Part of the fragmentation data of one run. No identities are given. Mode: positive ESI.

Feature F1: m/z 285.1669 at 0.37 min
peakList = {134.999: 100, 203.058: 52, 155.026: 51, 267.109: 41, 224.056: 33, 59.061: 31, 202.962: 28, 229.095: 20, 142.082: 17, 267.178: 17, 267.191: 15, 225.038: 15, 201.119: 13, 184.090: 12}

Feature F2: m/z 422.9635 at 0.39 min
peakList = {422.963: 100, 186.994: 34, 104.992: 20, 258.960: 8, 340.961: 3, 340.972: 2, 362.981: 2, 365.107: 2, 228.992: 1, 269.002: 1, 341.063: 1, 280.978: 1, 64.979: 1, 251.130: 1}

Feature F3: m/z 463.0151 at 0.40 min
peakList = {299.009: 100, 135.003: 52, 463.018: 49, 217.004: 5, 217.081: 5, 186.997: 5, 268.995: 4, 299.134: 4, 381.095: 4, 301.131: 3, 381.082: 3, 302.951: 3, 402.977: 3, 299.085: 3}

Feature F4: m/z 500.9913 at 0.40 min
peakList = {500.994: 100, 268.996: 87, 186.995: 52, 418.986: 43, 254.983: 38, 432.997: 14, 336.985: 13, 104.993: 13, 351.007: 9, 433.014: 7, 172.985: 5, 299.006: 5, 350.988: 4, 337.176: 3}

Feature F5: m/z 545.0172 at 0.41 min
peakList = {545.018: 100, 299.007: 99, 463.011: 52, 135.003: 36, 381.010: 15, 381.084: 12, 269.000: 12, 186.995: 6, 217.005: 6, 433.005: 4, 458.967: 3, 267.149: 3, 244.956: 3, 501.037: 3}

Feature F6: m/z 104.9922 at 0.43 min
peakList = {104.995: 100, 64.019: 93, 77.040: 9, 61.085: 3, 50.014: 2, 61.090: 2}

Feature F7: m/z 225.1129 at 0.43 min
peakList = {225.110: 100, 208.164: 29, 73.068: 7, 132.116: 5, 131.102: 4, 207.135: 4, 104.992: 4, 207.160: 3, 165.100: 3, 74.068: 3, 164.991: 2, 143.024: 2, 59.052: 2, 207.104: 2}

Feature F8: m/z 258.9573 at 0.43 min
peakList = {258.956: 100, 64.979: 12, 158.006: 6, 98.974: 6, 129.047: 4, 98.985: 3, 59.067: 2}

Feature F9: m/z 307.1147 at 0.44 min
peakList = {307.113: 100, 263.022: 8, 225.111: 8, 247.182: 2, 246.961: 1, 88.977: 1, 247.011: 1, 247.097: 1, 225.061: 1, 212.110: 1}

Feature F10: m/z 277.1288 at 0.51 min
peakList = {157.049: 100, 115.040: 21, 203.094: 20, 98.977: 15, 157.016: 14, 235.189: 12, 158.012: 10, 217.051: 10, 149.022: 9, 260.118: 4, 217.131: 4, 129.016: 4, 196.099: 4, 175.111: 3}

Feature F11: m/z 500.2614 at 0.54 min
peakList = {500.266: 100, 387.177: 59, 105.072: 15, 88.113: 9, 114.094: 7, 267.123: 7, 281.105: 5, 437.886: 5, 113.106: 4, 114.070: 4, 483.205: 3, 113.070: 3, 483.346: 3, 121.066: 3}

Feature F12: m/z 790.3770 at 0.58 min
peakList = {387.181: 100, 404.207: 70, 790.379: 43, 267.125: 8, 105.071: 4, 121.066: 3}

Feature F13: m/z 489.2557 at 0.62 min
peakList = {489.258: 100, 103.088: 50, 102.129: 23, 74.098: 12, 103.134: 12, 429.257: 7, 416.204: 7, 429.117: 7, 59.063: 5, 415.210: 4, 119.087: 4, 387.191: 4, 426.911: 2, 86.062: 2}

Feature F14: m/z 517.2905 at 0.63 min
peakList = {517.292: 100, 102.129: 20, 103.087: 14, 415.219: 5, 103.129: 4, 59.065: 2, 129.106: 2, 135.081: 2, 130.098: 1, 119.082: 1, 350.965: 1, 482.305: 1, 438.926: 1, 130.107: 1}

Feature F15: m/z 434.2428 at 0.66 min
peakList = {417.223: 100, 434.247: 34, 119.086: 23, 120.090: 16, 136.083: 12, 135.081: 11, 107.085: 5, 137.090: 4, 121.093: 4, 283.140: 4, 129.054: 3, 296.114: 3, 133.093: 3, 282.132: 3}

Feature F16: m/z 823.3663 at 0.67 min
peakList = {437.191: 100, 823.364: 32, 409.156: 27, 409.192: 5}

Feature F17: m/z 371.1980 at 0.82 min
peakList = {371.202: 100, 59.063: 44, 268.977: 6, 101.064: 6, 59.088: 5, 128.955: 4, 88.113: 4}

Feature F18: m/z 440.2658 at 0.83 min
peakList = {180.980: 100, 198.992: 95, 423.248: 74, 311.121: 53, 423.225: 20, 57.074: 18, 338.961: 12, 113.139: 11, 71.083: 8, 113.132: 5, 71.091: 3}

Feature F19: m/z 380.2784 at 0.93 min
peakList = {102.129: 100, 380.278: 26, 251.045: 17, 149.029: 8, 60.087: 8, 256.956: 6, 279.158: 4, 338.954: 4, 232.077: 4, 317.976: 3, 279.099: 3}

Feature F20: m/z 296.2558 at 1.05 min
peakList = {149.023: 100, 296.256: 25, 279.160: 25, 205.085: 21, 121.029: 3}

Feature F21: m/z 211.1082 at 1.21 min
peakList = {149.058: 100, 88.114: 93, 193.115: 41, 98.987: 17, 193.137: 12, 151.111: 7, 81.071: 5}

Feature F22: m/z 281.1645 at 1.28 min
peakList = {151.028: 100, 150.027: 81, 149.023: 62, 281.167: 37, 207.090: 27, 206.091: 11, 205.086: 11, 123.039: 7, 121.024: 5, 122.032: 5, 84.081: 3, 161.003: 3}

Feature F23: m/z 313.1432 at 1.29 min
peakList = {149.023: 100, 91.055: 79, 313.146: 61, 205.086: 35, 123.110: 4, 239.064: 4, 296.186: 4, 65.040: 3, 194.131: 3, 271.167: 3}

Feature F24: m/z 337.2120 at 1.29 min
peakList = {59.063: 100, 337.212: 73, 279.091: 7, 216.939: 3}

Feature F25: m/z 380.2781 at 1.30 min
peakList = {102.129: 100, 380.282: 50, 338.970: 8, 256.973: 5, 149.022: 3, 259.939: 3, 205.090: 2, 195.125: 2, 102.879: 2, 319.000: 2}

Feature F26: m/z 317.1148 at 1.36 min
peakList = {317.115: 100, 256.963: 77, 257.971: 7, 98.974: 6, 238.868: 6, 214.952: 5, 128.952: 5, 300.142: 5, 274.973: 4, 298.886: 4, 298.954: 4, 59.063: 4, 282.257: 4, 256.886: 3}

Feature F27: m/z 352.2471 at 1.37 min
peakList = {74.098: 100, 352.251: 74, 335.287: 6, 59.064: 5, 317.161: 4, 317.118: 3, 149.023: 3, 335.266: 2, 334.178: 2, 310.169: 2}

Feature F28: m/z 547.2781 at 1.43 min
peakList = {547.280: 100, 59.064: 11, 530.360: 6, 530.389: 5, 545.521: 4, 292.237: 4, 530.282: 2, 424.837: 2, 404.947: 2, 371.164: 2, 320.875: 1, 502.891: 1, 177.108: 1, 398.948: 1}

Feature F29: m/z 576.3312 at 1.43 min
peakList = {576.327: 100, 88.113: 21, 149.022: 14, 280.163: 11, 496.426: 9, 541.435: 4, 516.249: 3, 206.087: 3, 281.169: 3, 280.154: 2, 151.025: 2}

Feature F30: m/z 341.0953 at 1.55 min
peakList = {341.093: 100, 152.060: 5, 214.961: 4, 229.045: 4, 59.061: 2, 301.149: 2, 158.995: 2, 296.947: 2, 280.926: 2, 296.974: 2, 167.088: 2, 214.946: 2, 91.052: 2, 265.055: 1}

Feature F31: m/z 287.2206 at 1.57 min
peakList = {270.208: 100, 245.150: 73, 203.134: 70, 128.954: 38, 143.080: 35, 59.063: 32, 227.149: 25, 270.250: 24, 228.904: 17, 216.183: 16, 161.085: 14, 270.235: 13, 269.001: 13, 269.207: 13}

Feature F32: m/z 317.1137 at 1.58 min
peakList = {317.114: 100, 256.965: 68, 282.251: 14, 258.139: 7, 154.938: 6, 98.978: 5, 197.098: 5, 88.113: 5, 256.990: 5, 257.971: 4, 128.947: 4, 216.955: 4, 210.989: 4, 196.908: 4}

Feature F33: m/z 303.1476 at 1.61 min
peakList = {303.147: 100, 285.160: 9, 286.198: 7, 220.974: 7, 242.958: 5, 285.182: 4, 59.063: 4, 286.151: 3, 195.086: 2, 164.076: 2, 123.118: 2, 133.094: 1, 59.070: 1, 109.069: 1}

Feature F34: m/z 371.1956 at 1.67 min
peakList = {59.063: 100, 282.278: 25, 241.174: 23, 227.137: 23, 166.100: 19, 129.055: 13, 88.115: 7, 71.088: 6}

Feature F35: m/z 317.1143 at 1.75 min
peakList = {317.117: 100, 256.966: 63, 257.967: 8, 59.062: 5, 298.959: 4, 98.976: 4, 128.955: 4, 257.164: 3, 196.918: 3, 282.139: 3, 154.931: 3, 264.236: 3, 216.961: 3, 300.254: 2}

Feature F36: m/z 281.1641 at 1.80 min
peakList = {151.029: 100, 150.027: 81, 149.023: 56, 281.166: 29, 207.091: 22, 206.089: 8, 122.033: 4, 205.082: 3, 123.036: 3, 205.090: 2, 121.026: 2}

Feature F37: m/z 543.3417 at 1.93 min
peakList = {543.341: 100, 59.064: 10, 532.317: 2, 184.068: 2}

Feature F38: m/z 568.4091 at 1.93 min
peakList = {510.354: 100, 568.407: 16, 184.072: 10, 492.340: 6}

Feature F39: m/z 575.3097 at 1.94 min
peakList = {575.310: 100, 279.156: 21, 280.164: 19, 149.022: 16, 205.085: 9, 59.063: 6, 206.089: 5, 150.027: 5, 297.192: 4, 532.331: 3, 532.354: 2, 517.373: 2, 297.179: 1, 473.260: 1}

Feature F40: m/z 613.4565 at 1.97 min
peakList = {613.451: 100, 335.128: 13, 104.109: 12, 511.361: 7, 582.315: 3, 551.310: 3, 512.340: 3, 356.078: 2, 510.361: 1}

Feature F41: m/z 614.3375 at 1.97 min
peakList = {532.337: 100, 614.339: 95, 473.266: 31, 451.219: 26, 554.318: 14, 104.109: 6}

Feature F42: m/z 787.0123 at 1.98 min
peakList = {532.336: 100, 787.012: 31, 473.264: 18}

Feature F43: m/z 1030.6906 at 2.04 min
peakList = {1030.686: 100, 1019.701: 17, 510.351: 5, 532.334: 3, 1020.705: 1, 776.017: 1, 938.568: 1, 104.107: 1, 492.337: 1, 1027.395: 1, 524.362: 1, 533.346: 1}

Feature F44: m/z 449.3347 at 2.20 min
peakList = {59.063: 100, 449.337: 86}

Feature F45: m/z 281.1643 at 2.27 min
peakList = {151.028: 100, 150.027: 73, 149.023: 63, 207.088: 20, 281.161: 18, 205.084: 12, 206.086: 9, 121.030: 7, 122.034: 4, 93.034: 4, 57.072: 3, 123.033: 3, 151.052: 2}

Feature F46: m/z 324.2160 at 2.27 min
peakList = {324.213: 100, 149.022: 46, 279.163: 45, 205.094: 40, 307.139: 6, 205.079: 5, 123.093: 4, 189.161: 2, 104.992: 2}

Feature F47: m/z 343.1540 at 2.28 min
peakList = {302.143: 100, 326.267: 56, 308.256: 41, 301.137: 16, 325.211: 14, 163.075: 11, 282.269: 6, 264.271: 5, 105.035: 4, 59.064: 2}

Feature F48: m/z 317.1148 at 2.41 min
peakList = {317.116: 100, 256.965: 42, 300.155: 10, 298.898: 5, 197.088: 4, 59.063: 4, 300.261: 4, 258.255: 4, 128.950: 3, 256.934: 2, 300.254: 2, 300.129: 2, 128.959: 1, 113.059: 1}

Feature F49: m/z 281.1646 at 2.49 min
peakList = {151.027: 100, 150.027: 83, 149.023: 43, 281.165: 32, 207.092: 19, 206.094: 11, 122.030: 5, 121.033: 4, 205.085: 2}

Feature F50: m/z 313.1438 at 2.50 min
peakList = {149.023: 100, 91.056: 90, 313.148: 65, 205.080: 22, 205.094: 11, 239.075: 8, 121.029: 3, 65.039: 3}

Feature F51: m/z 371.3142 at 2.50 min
peakList = {59.064: 100, 268.974: 67, 354.343: 33, 268.995: 29, 101.063: 23, 71.089: 10, 173.100: 8}

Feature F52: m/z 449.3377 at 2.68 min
peakList = {449.335: 100, 59.063: 36, 88.117: 3, 386.942: 3, 348.257: 3, 326.897: 3, 414.321: 3, 344.927: 2, 171.151: 1}

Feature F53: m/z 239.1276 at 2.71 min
peakList = {163.075: 100, 221.162: 99, 105.034: 74, 155.045: 66, 197.125: 49, 163.088: 44, 197.092: 29, 194.164: 23, 123.079: 18, 77.044: 15, 80.948: 12, 127.051: 9, 163.111: 5, 110.021: 4}

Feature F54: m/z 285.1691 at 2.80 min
peakList = {181.012: 100, 155.027: 51, 59.061: 36, 201.122: 27, 142.088: 22, 165.015: 14, 155.039: 14, 225.078: 11, 98.989: 11, 164.921: 10}

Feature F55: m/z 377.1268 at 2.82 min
peakList = {256.966: 100, 377.125: 52, 261.042: 27, 342.296: 17, 217.058: 16, 149.024: 15, 316.895: 14, 274.985: 8, 317.019: 6, 235.060: 5, 279.061: 5, 99.092: 4, 332.951: 4, 317.001: 4}

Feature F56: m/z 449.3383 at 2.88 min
peakList = {449.335: 100, 59.063: 39, 432.328: 2, 387.050: 1}

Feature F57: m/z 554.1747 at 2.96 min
peakList = {371.100: 100, 355.070: 58, 554.177: 37, 223.063: 22, 281.050: 15, 267.000: 11, 537.144: 10, 207.031: 9, 297.080: 5, 519.135: 4, 341.018: 3}

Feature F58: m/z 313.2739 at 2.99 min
peakList = {149.022: 100, 91.055: 70, 205.085: 33, 239.071: 7, 271.939: 3, 296.191: 3, 121.029: 3, 65.041: 2}

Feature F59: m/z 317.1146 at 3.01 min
peakList = {317.116: 100, 256.966: 35, 282.248: 7, 98.975: 4, 258.251: 4, 128.953: 4, 196.914: 3, 59.061: 3, 298.894: 3, 197.092: 2, 88.111: 2, 300.263: 2, 254.259: 2, 300.166: 2}

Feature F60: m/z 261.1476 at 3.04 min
peakList = {98.974: 100, 201.060: 43, 159.000: 40, 159.996: 36, 159.030: 28, 141.002: 18, 140.001: 15, 160.022: 15, 88.111: 13, 140.006: 13, 220.101: 12, 201.036: 10, 200.048: 10, 200.066: 10}

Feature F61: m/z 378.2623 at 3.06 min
peakList = {378.268: 100, 100.113: 58, 361.336: 16, 256.968: 15, 343.315: 10, 255.979: 9, 150.023: 8, 318.003: 8, 83.087: 8, 343.173: 8, 257.963: 7, 361.275: 6, 343.231: 6, 151.097: 6}

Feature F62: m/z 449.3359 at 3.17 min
peakList = {367.280: 100, 449.332: 98, 59.063: 41, 389.264: 21, 104.993: 6, 315.238: 3}

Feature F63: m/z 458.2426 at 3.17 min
peakList = {458.240: 100, 324.186: 50, 398.241: 25, 205.996: 21, 440.244: 20, 315.171: 19, 327.285: 14, 441.329: 14, 423.296: 11, 423.321: 10, 441.303: 10, 398.219: 7, 157.979: 4, 441.350: 3}

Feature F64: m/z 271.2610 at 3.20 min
peakList = {271.264: 100, 253.219: 36, 103.074: 17, 55.060: 3}

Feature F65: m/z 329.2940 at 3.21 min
peakList = {329.296: 100, 98.987: 48, 252.995: 37, 251.005: 26, 294.208: 24, 176.988: 19, 174.998: 17, 255.125: 15, 312.299: 12, 270.148: 12, 57.073: 9, 233.155: 4, 91.058: 3, 174.988: 3}

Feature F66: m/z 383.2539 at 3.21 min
peakList = {301.138: 100, 383.253: 66, 309.202: 12, 309.217: 10, 323.214: 6, 135.112: 4, 300.180: 3, 81.069: 2}

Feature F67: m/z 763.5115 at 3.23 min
peakList = {763.512: 100, 727.534: 18, 653.500: 15, 309.205: 12, 401.262: 8, 635.489: 7, 383.239: 6, 419.225: 6, 690.458: 4, 635.516: 3, 635.504: 1, 653.451: 1, 727.583: 1, 419.350: 1}

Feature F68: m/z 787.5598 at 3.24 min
peakList = {787.559: 100, 443.266: 63, 727.535: 30, 309.210: 14, 653.501: 8, 635.483: 7, 401.255: 5, 383.249: 5, 635.507: 3, 401.274: 2}

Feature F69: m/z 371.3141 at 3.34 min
peakList = {129.053: 100, 371.318: 87, 259.184: 44, 59.064: 38, 241.172: 34, 101.058: 21, 111.043: 18, 147.069: 15, 71.087: 13, 83.048: 7, 111.056: 6, 57.070: 4}

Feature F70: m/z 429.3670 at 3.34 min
peakList = {429.365: 100, 59.062: 14}

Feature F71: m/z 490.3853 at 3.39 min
peakList = {490.385: 100, 100.113: 50, 391.280: 6, 455.331: 5, 88.114: 4, 318.117: 3, 149.026: 3, 313.278: 2, 204.978: 2, 301.147: 1, 455.364: 1, 83.088: 1, 205.982: 1, 128.957: 1}

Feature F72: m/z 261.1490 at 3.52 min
peakList = {98.972: 100, 160.042: 67, 98.983: 65, 159.999: 56, 159.001: 53, 159.040: 20, 220.008: 16, 149.018: 13, 140.006: 13, 159.029: 7, 141.009: 6}

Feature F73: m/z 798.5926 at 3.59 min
peakList = {391.284: 100, 798.586: 26, 149.023: 15, 279.159: 8, 408.312: 7, 167.033: 5, 261.153: 3}

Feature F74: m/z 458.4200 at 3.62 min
peakList = {458.417: 100, 88.112: 76, 441.326: 37, 398.301: 15, 315.177: 15, 423.304: 5, 165.093: 5, 441.182: 4, 402.222: 4, 441.388: 4, 423.294: 4, 423.322: 4, 173.037: 3, 423.312: 3}

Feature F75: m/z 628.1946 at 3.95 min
peakList = {628.192: 100, 371.100: 100, 355.069: 75, 445.118: 29, 223.063: 24, 341.017: 18, 281.051: 17, 266.999: 17, 429.084: 13, 611.169: 9, 297.081: 8, 593.142: 6, 207.031: 6, 593.180: 5}

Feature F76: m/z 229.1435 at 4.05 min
peakList = {229.143: 100, 187.145: 49, 211.135: 44, 170.966: 39, 127.951: 20, 128.072: 14, 127.088: 14, 59.060: 5, 59.066: 5}

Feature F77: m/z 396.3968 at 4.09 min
peakList = {396.394: 100, 59.063: 72, 379.342: 5, 378.125: 4, 295.215: 3, 295.200: 3, 338.342: 3, 379.292: 3, 378.229: 3, 118.120: 3, 88.112: 3, 158.117: 2, 343.263: 2, 335.923: 2}

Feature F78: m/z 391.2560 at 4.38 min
peakList = {149.023: 100, 167.034: 15, 279.159: 10, 261.149: 3, 71.087: 3, 113.133: 3}

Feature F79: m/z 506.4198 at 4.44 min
peakList = {506.418: 100, 88.113: 54, 489.308: 33, 377.185: 10, 433.248: 10, 116.143: 4, 321.126: 4, 471.228: 2}

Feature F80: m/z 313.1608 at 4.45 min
peakList = {149.023: 100, 91.055: 74, 205.085: 28, 239.071: 7, 229.154: 5, 65.044: 3, 59.064: 3, 263.216: 3}

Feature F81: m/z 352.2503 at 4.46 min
peakList = {74.099: 100, 270.277: 31, 279.091: 7, 335.156: 6, 201.045: 4, 275.109: 3, 149.020: 2, 149.032: 2}

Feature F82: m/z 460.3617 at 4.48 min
peakList = {460.362: 100, 383.319: 74, 302.133: 13, 159.063: 9, 425.321: 9, 119.083: 8, 302.155: 3}

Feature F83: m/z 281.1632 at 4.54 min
peakList = {151.028: 100, 150.026: 78, 149.024: 57, 281.167: 31, 206.089: 12, 207.090: 11, 205.087: 6, 122.031: 5, 121.028: 4, 123.038: 3}

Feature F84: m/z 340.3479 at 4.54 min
peakList = {340.350: 100, 323.320: 18, 305.319: 5, 323.195: 3, 69.067: 3, 109.104: 3, 83.083: 2, 179.175: 2, 102.129: 1}

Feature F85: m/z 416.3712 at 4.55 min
peakList = {399.342: 100, 399.367: 64, 255.190: 48, 129.050: 45, 255.205: 19, 273.197: 13, 111.041: 4}

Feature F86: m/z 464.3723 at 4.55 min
peakList = {464.371: 100, 74.098: 48, 447.414: 19, 447.120: 5, 419.311: 4, 89.061: 3, 431.090: 3, 343.010: 2, 275.151: 1, 59.063: 1, 149.029: 1}

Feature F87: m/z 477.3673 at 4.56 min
peakList = {477.367: 100, 59.063: 24, 436.300: 7, 460.310: 2, 326.963: 2, 436.329: 2, 86.074: 2, 167.034: 1, 372.966: 1, 133.095: 1}

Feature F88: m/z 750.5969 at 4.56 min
peakList = {413.266: 100, 750.586: 24, 360.331: 4, 301.150: 4}

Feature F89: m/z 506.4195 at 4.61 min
peakList = {506.419: 100, 88.113: 61, 489.313: 28, 377.190: 10, 433.243: 6, 321.116: 3, 265.060: 2, 433.276: 1, 88.082: 1}

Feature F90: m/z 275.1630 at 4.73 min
peakList = {256.965: 100, 128.954: 91, 275.160: 76, 168.945: 60, 154.976: 41, 113.950: 33, 88.116: 25, 214.956: 10, 98.972: 7}

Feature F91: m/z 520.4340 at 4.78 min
peakList = {520.427: 100, 102.129: 45, 503.306: 25, 130.160: 12, 129.105: 12, 503.334: 11, 460.204: 11, 88.114: 9, 414.275: 9, 89.061: 5, 485.303: 5, 443.277: 4, 485.337: 4, 211.130: 4}

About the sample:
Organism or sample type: Mus musculus
Study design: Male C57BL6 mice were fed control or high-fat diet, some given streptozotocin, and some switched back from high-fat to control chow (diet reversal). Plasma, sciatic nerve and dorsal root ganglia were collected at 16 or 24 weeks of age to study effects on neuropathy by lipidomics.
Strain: C57BL/6
Material: lipid standards
Run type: standard
Title: Metabolomics Workbench ST000676 - GNPS - Effect of high fat diet and streptozotocin treatment on neuropathy
Keywords: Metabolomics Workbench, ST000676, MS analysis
